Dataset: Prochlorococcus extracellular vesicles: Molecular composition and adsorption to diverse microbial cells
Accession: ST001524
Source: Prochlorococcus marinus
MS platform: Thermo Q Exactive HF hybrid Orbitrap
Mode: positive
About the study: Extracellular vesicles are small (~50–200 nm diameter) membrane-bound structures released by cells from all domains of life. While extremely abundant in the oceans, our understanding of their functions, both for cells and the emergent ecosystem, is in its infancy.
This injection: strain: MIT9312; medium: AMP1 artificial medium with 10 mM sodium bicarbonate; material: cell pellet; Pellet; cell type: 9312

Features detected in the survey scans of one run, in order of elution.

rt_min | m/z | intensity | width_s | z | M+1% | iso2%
12.28 | 333.016 | 7.7e4 | 7 | - | - | -
12.28 | 270.018 | 6.7e4 | 7 | - | - | -
12.28 | 414.048 | 6.5e4 | 7 | - | - | -
12.28 | 165.077 | 5.6e4 | 9 | - | - | -
12.29 | 278.047 | 2.9e5 | 14 | - | - | -
12.29 | 218.077 | 1.8e5 | 11 | - | - | -
12.29 | 256.078 | 1.6e5 | 11 | - | - | -
12.29 | 352.048 | 1.5e5 | 10 | - | - | -
12.29 | 296.057 | 9.6e4 | 16 | - | - | -
12.29 | 384.038 | 8.8e4 | 13 | - | - | -
12.29 | 321.066 | 8.2e4 | 4 | - | - | -
12.29 | 260.049 | 6.9e4 | 14 | - | - | -
12.31 | 200.103 | 4.6e5 | 9 | 1 | 12 | -
12.31 | 219.023 | 3.9e5 | 14 | - | - | -
12.31 | 331.110 | 3.7e5 | 9 | 1 | 22 | 15
12.31 | 177.100 | 1.8e5 | 9 | - | - | -
12.31 | 387.191 | 1.1e5 | 8 | - | - | -
12.31 | 160.074 | 8.8e4 | 9 | - | - | -
12.32 | 116.071 | 4.7e5 | 10 | - | - | -
12.32 | 115.087 | 3.3e5 | 14 | - | - | -
12.32 | 114.055 | 2.1e5 | 11 | - | - | -
12.32 | 353.092 | 2.0e5 | 8 | 1 | 20 | -
12.32 | 214.059 | 2.0e5 | 9 | - | - | -
12.32 | 345.126 | 1.9e5 | 9 | - | - | -
12.32 | 486.117 | 1.5e5 | 7 | 1 | 45 | -
12.32 | 343.011 | 1.1e5 | 14 | - | - | -
12.32 | 500.133 | 7.7e4 | 9 | - | - | -
12.32 | 368.025 | 6.5e4 | 6 | - | - | -
12.34 | 280.126 | 4.2e5 | 9 | 1 | 18 | 13
12.34 | 133.097 | 1.4e5 | 9 | - | - | -
12.34 | 373.168 | 1.1e5 | 7 | - | - | -
12.34 | 336.038 | 9.5e4 | 14 | - | - | -
12.34 | 217.989 | 8.6e4 | 16 | - | - | -
12.34 | 294.025 | 7.1e4 | 17 | - | - | -
12.34 | 255.076 | 6.6e4 | 9 | - | - | -
12.34 | 217.067 | 6.0e4 | 14 | - | - | -
12.34 | 394.106 | 6.0e4 | 6 | - | - | -
12.36 | 245.113 | 2.1e5 | 17 | - | - | -
12.36 | 665.101 | 2.0e5 | 10 | 1 | 24 | -
12.36 | 277.013 | 1.6e5 | 17 | 1 | 29 | 30
12.36 | 121.076 | 5.4e4 | 115 | - | - | -
12.37 | 220.067 | 7.1e4 | 9 | - | - | -
12.37 | 367.107 | 5.7e4 | 9 | - | - | -
12.37 | 228.207 | 5.6e4 | 60 | - | - | -
12.39 | 297.089 | 1.8e5 | 10 | - | - | -
12.39 | 234.108 | 1.0e5 | 12 | - | - | -
12.39 | 194.104 | 6.3e4 | 114 | - | - | -
12.39 | 247.083 | 5.9e4 | 30 | - | - | -
12.42 | 308.041 | 5.9e4 | 46 | - | - | -
12.43 | 357.027 | 9.0e4 | 31 | - | - | -
12.43 | 221.129 | 6.9e4 | 83 | - | - | -
12.43 | 339.065 | 5.4e4 | 17 | - | - | -
12.45 | 167.062 | 5.8e4 | 106 | - | - | -
12.45 | 272.295 | 5.7e4 | 114 | - | - | -
12.47 | 246.080 | 4.4e5 | 45 | - | - | -
12.48 | 277.053 | 1.1e5 | 12 | - | - | -
12.48 | 173.031 | 8.8e4 | 12 | - | - | -
12.50 | 227.081 | 2.4e5 | 12 | 1 | 17 | 16
12.50 | 267.062 | 9.6e4 | 8 | - | - | -
12.50 | 226.047 | 8.0e4 | 11 | - | - | -
12.53 | 115.061 | 5.7e4 | 18 | - | - | -
12.55 | 152.039 | 6.9e4 | 104 | - | - | -
12.55 | 183.033 | 6.0e4 | 106 | - | - | -
12.55 | 292.030 | 5.8e4 | 41 | - | - | -
12.56 | 251.051 | 8.2e4 | 10 | - | - | -
12.56 | 294.060 | 5.5e4 | 28 | - | - | -
12.56 | 411.066 | 5.4e4 | 28 | - | - | -
12.58 | 205.082 | 1.8e5 | 11 | - | - | -
12.58 | 308.064 | 9.5e4 | 15 | - | - | -
12.59 | 209.052 | 1.5e5 | 102 | - | - | -
12.59 | 293.064 | 5.4e4 | 48 | - | - | -
12.63 | 276.119 | 1.8e5 | 10 | - | - | -
12.63 | 232.004 | 7.6e4 | 50 | - | - | -
12.63 | 293.027 | 5.9e4 | 44 | - | - | -
12.64 | 291.029 | 1.7e5 | 46 | - | - | -
12.64 | 277.044 | 8.9e4 | 14 | - | - | -
12.64 | 349.020 | 5.6e4 | 51 | - | - | -
12.66 | 306.130 | 1.2e5 | 10 | - | - | -
12.66 | 183.073 | 9.0e4 | 98 | - | - | -
12.66 | 142.120 | 8.2e4 | 20 | - | - | -
12.67 | 138.055 | 9.1e4 | 16 | - | - | -
12.69 | 204.087 | 1.6e5 | 12 | - | - | -
12.69 | 625.116 | 1.5e5 | 10 | - | - | -
12.69 | 630.057 | 1.5e5 | 10 | 1 | 34 | -
12.69 | 127.098 | 7.4e4 | 117 | - | - | -
12.69 | 167.154 | 5.5e4 | 109 | - | - | -
12.71 | 608.089 | 4.9e5 | 10 | 1 | 21 | -
12.71 | 350.054 | 8.2e4 | 43 | - | - | -
12.71 | 186.076 | 7.4e4 | 11 | - | - | -
12.72 | 305.145 | 8.6e4 | 9 | - | - | -
12.72 | 245.186 | 5.4e4 | 105 | - | - | -
12.74 | 157.109 | 1.3e5 | 82 | - | - | -
12.74 | 309.041 | 8.3e4 | 103 | - | - | -
12.74 | 410.021 | 8.3e4 | 12 | - | - | -
12.75 | 325.043 | 5.6e5 | 11 | 1 | 11 | 7
12.75 | 388.039 | 4.4e5 | 11 | 1 | 21 | 17
12.75 | 231.098 | 1.1e5 | 14 | - | - | -
12.75 | 534.010 | 6.7e4 | 10 | - | - | -
12.75 | 391.284 | 6.3e4 | 57 | - | - | -
12.75 | 113.108 | 6.1e4 | 116 | - | - | -
12.77 | 116.082 | 5.6e5 | 118 | - | - | -
12.77 | 180.087 | 1.8e5 | 8 | - | - | -
12.78 | 176.139 | 6.4e4 | 77 | - | - | -
12.80 | 262.104 | 1.1e5 | 12 | - | - | -
12.82 | 250.094 | 1.2e5 | 21 | - | - | -
12.82 | 315.059 | 7.5e4 | 10 | - | - | -
12.82 | 189.114 | 5.6e4 | 113 | - | - | -
12.86 | 97.992 | 2.2e5 | 116 | - | - | -
12.86 | 400.148 | 2.1e5 | 13 | - | - | -
12.86 | 114.103 | 2.0e5 | 117 | - | - | -
12.86 | 193.057 | 1.2e5 | 115 | - | - | -
12.86 | 298.088 | 9.2e4 | 9 | - | - | -
12.89 | 166.082 | 1.4e5 | 106 | - | - | -
12.89 | 193.063 | 1.3e5 | 112 | - | - | -
12.89 | 462.141 | 9.1e4 | 14 | - | - | -
12.89 | 284.053 | 6.2e4 | 13 | - | - | -
12.91 | 292.114 | 1.3e5 | 8 | - | - | -
12.91 | 142.120 | 7.4e4 | 8 | - | - | -
12.93 | 298.097 | 2.3e5 | 15 | - | - | -
12.93 | 302.064 | 6.6e4 | 12 | - | - | -
12.94 | 434.187 | 1.4e5 | 9 | - | - | -
12.94 | 143.011 | 6.2e4 | 111 | - | - | -
12.96 | 241.019 | 3.1e5 | 92 | - | - | -
12.96 | 161.999 | 1.0e5 | 83 | - | - | -
12.96 | 238.951 | 8.4e4 | 56 | - | - | -
12.96 | 86.097 | 6.8e4 | 31 | - | - | -
12.96 | 332.065 | 5.8e4 | 11 | - | - | -
13.00 | 455.962 | 6.1e4 | 76 | - | - | -
13.02 | 143.067 | 9.9e4 | 98 | - | - | -
13.04 | 223.039 | 7.2e4 | 53 | - | - | -
13.05 | 169.046 | 1.0e5 | 112 | - | - | -
13.05 | 242.020 | 1.0e5 | 85 | - | - | -
13.05 | 232.984 | 5.9e4 | 84 | - | - | -
13.07 | 125.045 | 9.2e4 | 114 | - | - | -
13.10 | 610.112 | 1.4e5 | 10 | 1 | 34 | -
13.10 | 202.040 | 6.3e4 | 96 | - | - | -
13.11 | 588.144 | 2.2e5 | 9 | 1 | 25 | -
13.11 | 181.048 | 1.1e5 | 115 | - | - | -
13.11 | 220.990 | 7.3e4 | 78 | - | - | -
13.11 | 164.034 | 6.0e4 | 47 | - | - | -
13.13 | 367.094 | 1.8e5 | 96 | - | - | -
13.13 | 275.091 | 9.1e4 | 96 | - | - | -
13.13 | 177.114 | 8.4e4 | 114 | - | - | -
13.13 | 449.148 | 7.5e4 | 99 | - | - | -
13.13 | 144.113 | 7.0e4 | 118 | - | - | -
13.14 | 124.044 | 4.5e5 | 122 | - | - | -
13.14 | 194.059 | 1.8e5 | 114 | - | - | -
13.14 | 140.021 | 1.1e5 | 112 | - | - | -
13.14 | 140.004 | 9.3e4 | 96 | - | - | -
13.14 | 124.038 | 7.6e4 | 111 | - | - | -
13.14 | 295.978 | 6.6e4 | 74 | - | - | -
13.16 | 122.007 | 3.9e5 | 98 | 1 | 14 | -
13.16 | 82.014 | 3.2e5 | 120 | - | - | -
13.16 | 205.082 | 1.8e5 | 13 | - | - | -
13.18 | 143.049 | 2.4e5 | 114 | - | - | -
13.18 | 396.971 | 8.1e4 | 81 | - | - | -
13.19 | 225.021 | 6.0e5 | 97 | - | - | -
13.19 | 120.973 | 1.2e5 | 88 | - | - | -
13.19 | 186.944 | 7.9e4 | 81 | - | - | -
13.19 | 395.008 | 5.5e4 | 78 | - | - | -
13.19 | 243.017 | 5.4e4 | 81 | - | - | -
13.21 | 183.029 | 6.3e5 | 99 | - | - | -
13.21 | 221.023 | 6.0e5 | 90 | 1 | 25 | 29
13.21 | 313.000 | 5.4e5 | 95 | 1 | 26 | -
13.21 | 240.022 | 3.3e5 | 91 | - | - | -
13.21 | 269.011 | 2.8e5 | 98 | 1 | 30 | -
13.21 | 239.985 | 2.6e5 | 80 | - | - | -
13.21 | 454.961 | 9.5e4 | 81 | - | - | -
13.21 | 394.007 | 9.4e4 | 89 | - | - | -
13.21 | 498.951 | 9.0e4 | 62 | - | - | -
13.21 | 155.982 | 7.9e4 | 97 | - | - | -
13.21 | 528.354 | 7.3e4 | 108 | 1 | 55 | -
13.21 | 438.998 | 6.7e4 | 88 | - | - | -
13.22 | 237.987 | 6.3e5 | 82 | - | - | -
13.22 | 163.033 | 4.4e5 | 96 | - | - | -
13.22 | 238.988 | 2.5e5 | 81 | - | - | -
13.22 | 231.983 | 2.3e5 | 91 | - | - | -
13.22 | 222.058 | 1.1e5 | 96 | - | - | -
13.22 | 303.959 | 8.8e4 | 59 | - | - | -
13.22 | 221.987 | 8.8e4 | 62 | - | - | -
13.24 | 167.068 | 3.1e5 | 115 | - | - | -
13.24 | 199.006 | 1.2e5 | 96 | - | - | -
13.24 | 195.974 | 8.9e4 | 81 | - | - | -
13.24 | 350.017 | 7.7e4 | 68 | - | - | -
13.24 | 165.030 | 7.4e4 | 65 | - | - | -
13.26 | 166.046 | 2.1e5 | 108 | - | - | -
13.26 | 226.021 | 1.5e5 | 97 | - | - | -
13.26 | 223.987 | 1.3e5 | 89 | - | - | -
13.26 | 198.010 | 1.0e5 | 99 | - | - | -
13.26 | 179.997 | 7.6e4 | 80 | - | - | -
13.26 | 346.041 | 7.2e4 | 11 | - | - | -
13.27 | 184.075 | 1.6e5 | 114 | - | - | -
13.27 | 253.965 | 1.4e5 | 71 | - | - | -
13.27 | 210.097 | 1.1e5 | 8 | - | - | -
13.27 | 240.998 | 6.0e4 | 92 | - | - | -
13.29 | 182.068 | 4.2e5 | 14 | - | - | -
13.29 | 140.067 | 9.1e4 | 109 | - | - | -
13.30 | 179.054 | 5.0e5 | 241 | - | - | -
13.30 | 112.051 | 3.9e5 | 59 | - | - | -
13.30 | 387.055 | 1.6e5 | 12 | 1 | 28 | -
13.30 | 437.997 | 1.4e5 | 81 | - | - | -
13.30 | 267.976 | 8.9e4 | 89 | - | - | -
13.30 | 142.054 | 6.8e4 | 110 | - | - | -
13.30 | 456.959 | 6.0e4 | 67 | - | - | -
13.32 | 227.018 | 1.7e5 | 96 | - | - | -
13.32 | 439.995 | 7.1e4 | 78 | - | - | -
13.33 | 219.989 | 2.7e5 | 84 | - | - | -
13.33 | 240.986 | 7.6e4 | 64 | - | - | -
13.33 | 304.162 | 6.4e4 | 8 | - | - | -
13.35 | 236.953 | 1.6e5 | 79 | - | - | -
13.35 | 186.160 | 7.6e4 | 25 | - | - | -
13.35 | 224.055 | 6.1e4 | 60 | - | - | -
13.37 | 318.112 | 1.5e5 | 36 | 1 | 21 | -
13.37 | 314.997 | 1.5e5 | 94 | - | - | -
13.37 | 138.027 | 1.2e5 | 120 | - | - | -
13.37 | 207.073 | 6.6e4 | 104 | - | - | -
13.37 | 112.062 | 6.4e4 | 34 | - | - | -
13.38 | 499.952 | 6.0e4 | 56 | - | - | -
13.40 | 279.002 | 7.0e4 | 76 | - | - | -
13.40 | 233.980 | 6.8e4 | 66 | - | - | -
13.41 | 102.075 | 5.7e4 | 100 | - | - | -
13.43 | 128.954 | 2.4e5 | 13 | - | - | -
13.43 | 324.033 | 2.1e5 | 19 | - | - | -
13.43 | 142.120 | 7.4e4 | 12 | - | - | -
13.43 | 162.103 | 6.6e4 | 108 | - | - | -
13.43 | 188.093 | 6.3e4 | 115 | - | - | -
13.43 | 108.081 | 6.3e4 | 89 | - | - | -
13.46 | 152.036 | 1.6e5 | 114 | - | - | -
13.46 | 365.060 | 1.2e5 | 20 | 1 | 29 | -
13.46 | 191.066 | 7.7e4 | 15 | - | - | -
13.46 | 191.093 | 6.9e4 | 128 | - | - | -
13.46 | 96.081 | 6.6e4 | 249 | - | - | -
13.46 | 146.118 | 6.2e4 | 182 | - | - | -
13.46 | 124.004 | 5.4e4 | 95 | - | - | -
13.47 | 346.015 | 9.0e4 | 11 | - | - | -
13.47 | 410.123 | 6.7e4 | 19 | - | - | -
13.47 | 523.896 | 5.9e4 | 66 | - | - | -
13.47 | 302.925 | 5.8e4 | 59 | - | - | -
13.49 | 109.029 | 1.6e5 | 18 | - | - | -
13.49 | 237.954 | 6.9e4 | 68 | - | - | -
13.49 | 282.014 | 5.9e4 | 8 | - | - | -
13.49 | 410.971 | 5.4e4 | 76 | - | - | -
13.51 | 165.064 | 1.9e5 | 115 | - | - | -
13.51 | 352.980 | 8.2e4 | 90 | - | - | -
13.54 | 262.140 | 6.3e4 | 17 | - | - | -
13.55 | 153.033 | 2.1e5 | 115 | - | - | -
13.55 | 150.051 | 7.8e4 | 113 | - | - | -
13.57 | 276.156 | 9.9e4 | 11 | - | - | -
13.58 | 158.015 | 5.5e4 | 94 | - | - | -
13.62 | 544.118 | 9.2e4 | 10 | - | - | -
13.62 | 210.072 | 7.7e4 | 110 | - | - | -
13.65 | 663.095 | 3.3e5 | 9 | 1 | 20 | -
13.65 | 259.093 | 1.1e5 | 10 | - | - | -
13.65 | 391.094 | 8.9e4 | 103 | - | - | -
13.65 | 680.122 | 6.8e4 | 12 | - | - | -
13.66 | 167.013 | 1.2e5 | 114 | - | - | -
13.66 | 189.135 | 1.1e5 | 32 | - | - | -
13.66 | 685.064 | 9.1e4 | 9 | - | - | -
13.68 | 142.120 | 8.3e4 | 21 | - | - | -
13.68 | 140.995 | 7.2e4 | 19 | - | - | -
13.69 | 237.001 | 9.6e4 | 79 | - | - | -
13.69 | 284.134 | 6.3e4 | 9 | - | - | -
13.69 | 153.114 | 6.2e4 | 107 | - | - | -
13.69 | 394.023 | 5.8e4 | 20 | - | - | -
13.71 | 126.042 | 8.2e4 | 114 | - | - | -
13.71 | 587.453 | 6.0e4 | 110 | - | - | -
13.73 | 255.046 | 1.1e5 | 24 | - | - | -
13.73 | 189.062 | 8.7e4 | 115 | - | - | -
13.73 | 271.008 | 8.3e4 | 96 | - | - | -
13.73 | 416.005 | 7.7e4 | 18 | - | - | -
13.73 | 181.052 | 6.9e4 | 114 | - | - | -
13.73 | 438.014 | 6.4e4 | 21 | - | - | -
13.74 | 354.044 | 6.2e5 | 22 | - | - | -
13.74 | 370.021 | 6.8e4 | 20 | - | - | -
13.76 | 142.052 | 2.2e5 | 110 | - | - | -
13.76 | 376.025 | 1.2e5 | 23 | 1 | 24 | -
13.77 | 157.028 | 7.3e4 | 112 | - | - | -
13.79 | 355.045 | 1.4e5 | 22 | - | - | -
13.80 | 282.101 | 8.1e4 | 19 | - | - | -
13.80 | 500.014 | 7.0e4 | 17 | - | - | -
13.87 | 356.040 | 7.4e4 | 23 | - | - | -
13.88 | 473.964 | 6.9e4 | 12 | - | - | -
13.90 | 157.170 | 2.6e5 | 31 | - | - | -
13.90 | 313.029 | 2.0e5 | 25 | - | - | -
13.90 | 340.960 | 8.1e4 | 11 | - | - | -
13.91 | 427.062 | 8.9e4 | 7 | - | - | -
13.91 | 381.110 | 7.7e4 | 82 | - | - | -
13.91 | 259.255 | 7.0e4 | 40 | - | - | -
13.91 | 281.936 | 6.6e4 | 11 | - | - | -
13.93 | 282.970 | 2.6e5 | 11 | 1 | 25 | 33
13.93 | 341.995 | 6.7e4 | 11 | - | - | -
13.93 | 104.090 | 5.6e4 | 4 | - | - | -
13.93 | 86.084 | 5.4e4 | 11 | - | - | -
13.95 | 224.979 | 3.6e5 | 12 | 1 | 11 | 19
13.95 | 284.004 | 3.4e5 | 11 | - | - | -
13.95 | 348.967 | 1.5e5 | 10 | 1 | 28 | 28
13.95 | 286.001 | 1.1e5 | 13 | - | - | -
13.95 | 223.945 | 7.8e4 | 11 | - | - | -
13.95 | 88.088 | 7.4e4 | 126 | - | - | -
13.96 | 452.011 | 1.4e5 | 13 | - | - | -
13.96 | 299.981 | 9.1e4 | 12 | - | - | -
13.96 | 327.994 | 8.3e4 | 13 | - | - | -
13.96 | 242.977 | 6.6e4 | 11 | - | - | -
13.98 | 312.041 | 5.3e5 | 42 | - | - | -
13.98 | 319.114 | 2.2e5 | 5 | - | - | -
13.98 | 525.979 | 1.2e5 | 9 | - | - | -
13.98 | 571.948 | 8.8e4 | 4 | - | - | -
13.98 | 401.869 | 6.2e4 | 5 | - | - | -
13.98 | 410.984 | 6.0e4 | 12 | - | - | -
13.98 | 574.331 | 5.6e4 | 10 | - | - | -
13.99 | 292.014 | 5.9e5 | 29 | - | - | -
13.99 | 291.047 | 3.2e5 | 23 | - | - | -
13.99 | 152.057 | 1.6e5 | 12 | - | - | -
13.99 | 223.977 | 9.1e4 | 29 | - | - | -
13.99 | 240.108 | 8.7e4 | 9 | - | - | -
13.99 | 303.048 | 8.2e4 | 29 | - | - | -
13.99 | 306.030 | 6.1e4 | 26 | - | - | -
14.01 | 237.016 | 4.5e5 | 35 | - | - | -
14.01 | 255.026 | 1.2e5 | 27 | - | - | -
14.01 | 290.064 | 8.1e4 | 31 | - | - | -
14.01 | 397.915 | 7.6e4 | 30 | - | - | -
14.01 | 473.958 | 6.1e4 | 26 | - | - | -
14.01 | 339.345 | 5.6e4 | 28 | - | - | -
14.03 | 470.882 | 3.4e5 | 27 | 1 | 19 | 33
14.03 | 219.187 | 1.0e5 | 111 | - | - | -
14.03 | 308.074 | 9.2e4 | 34 | - | - | -
14.03 | 139.039 | 8.4e4 | 23 | - | - | -
14.03 | 398.910 | 8.2e4 | 30 | - | - | -
14.03 | 626.889 | 6.9e4 | 25 | - | - | -
14.03 | 259.093 | 6.8e4 | 14 | - | - | -
14.04 | 496.866 | 2.6e5 | 26 | 1 | 30 | 21
14.04 | 218.975 | 2.4e5 | 26 | - | - | -
14.04 | 422.898 | 2.3e5 | 26 | - | - | -
14.04 | 95.044 | 2.2e5 | 345 | - | - | -
14.04 | 611.860 | 6.9e4 | 16 | - | - | -
14.04 | 583.862 | 5.7e4 | 26 | - | - | -
14.06 | 494.869 | 6.4e5 | 25 | - | - | -
14.06 | 277.103 | 5.4e5 | 16 | 1 | 12 | -
14.06 | 294.975 | 5.3e5 | 17 | 1 | 15 | 23
14.06 | 221.008 | 4.9e5 | 26 | 1 | 13 | -
14.06 | 365.011 | 4.9e5 | 11 | - | - | -
14.06 | 461.928 | 3.8e5 | 23 | 1 | 38 | 43
14.06 | 204.995 | 3.6e5 | 26 | - | - | -
14.06 | 366.909 | 3.5e5 | 16 | - | - | -
14.06 | 396.914 | 3.3e5 | 31 | - | - | -
14.06 | 367.958 | 2.3e5 | 13 | - | - | -
14.06 | 368.943 | 2.2e5 | 14 | - | - | -
14.06 | 511.896 | 2.2e5 | 25 | - | - | -
14.06 | 94.546 | 1.8e5 | 55 | - | - | -
14.06 | 700.866 | 1.7e5 | 25 | 1 | 31 | 49
14.06 | 395.950 | 1.5e5 | 15 | - | - | -
14.06 | 482.966 | 1.4e5 | 14 | - | - | -
14.06 | 598.892 | 1.3e5 | 15 | - | - | -
14.06 | 115.557 | 1.2e5 | 55 | - | - | -
14.06 | 712.953 | 1.2e5 | 14 | - | - | -
14.06 | 765.495 | 1.1e5 | 10 | - | - | -
14.06 | 826.885 | 9.8e4 | 9 | - | - | -
14.06 | 232.991 | 9.1e4 | 9 | - | - | -
14.06 | 625.840 | 7.4e4 | 21 | - | - | -
14.06 | 115.060 | 7.1e4 | 8 | - | - | -
14.06 | 713.888 | 7.0e4 | 10 | - | - | -
14.06 | 210.058 | 6.3e4 | 25 | - | - | -
14.06 | 409.932 | 5.8e4 | 9 | - | - | -
14.06 | 827.946 | 5.8e4 | 12 | - | - | -
14.06 | 252.965 | 5.6e4 | 14 | - | - | -
14.06 | 600.889 | 5.6e4 | 17 | - | - | -
14.06 | 628.887 | 5.5e4 | 20 | - | - | -
14.07 | 292.942 | 5.5e5 | 18 | - | - | -
14.07 | 262.034 | 5.3e5 | 25 | 1 | 13 | 21
14.07 | 420.901 | 5.0e5 | 30 | - | - | -
14.07 | 481.904 | 4.9e5 | 15 | - | - | -
14.07 | 252.977 | 3.5e5 | 17 | - | - | -
14.07 | 407.936 | 3.3e5 | 15 | - | - | -
14.07 | 596.897 | 3.2e5 | 13 | - | - | -
14.07 | 575.977 | 3.1e5 | 9 | - | - | -
14.07 | 469.918 | 2.7e5 | 14 | - | - | -
14.07 | 711.891 | 2.7e5 | 11 | - | - | -
14.07 | 460.983 | 2.6e5 | 9 | - | - | -
14.07 | 535.896 | 2.4e5 | 15 | 1 | 31 | 41
14.07 | 699.908 | 2.3e5 | 12 | - | - | -
14.07 | 293.991 | 1.8e5 | 17 | - | - | -
14.07 | 584.913 | 1.7e5 | 12 | - | - | -
14.07 | 367.971 | 1.7e5 | 15 | - | - | -
14.07 | 249.020 | 1.5e5 | 13 | - | - | -
14.07 | 364.013 | 1.3e5 | 10 | - | - | -
14.07 | 609.863 | 1.3e5 | 25 | - | - | -
14.07 | 250.026 | 1.2e5 | 12 | - | - | -
14.07 | 513.893 | 1.2e5 | 25 | - | - | -
14.07 | 301.028 | 1.1e5 | 14 | - | - | -
14.07 | 711.991 | 1.0e5 | 9 | - | - | -
14.07 | 814.902 | 1.0e5 | 10 | - | - | -
14.07 | 880.489 | 1.0e5 | 8 | - | - | -
14.07 | 815.858 | 9.9e4 | 25 | - | - | -
14.07 | 551.873 | 9.5e4 | 23 | - | - | -
14.07 | 448.899 | 9.3e4 | 14 | - | - | -
14.07 | 581.865 | 8.1e4 | 28 | - | - | -
14.07 | 510.846 | 6.8e4 | 20 | - | - | -
14.07 | 690.971 | 6.8e4 | 10 | - | - | -
14.07 | 116.001 | 6.3e4 | 10 | - | - | -
14.09 | 597.959 | 1.8e5 | 13 | - | - | -
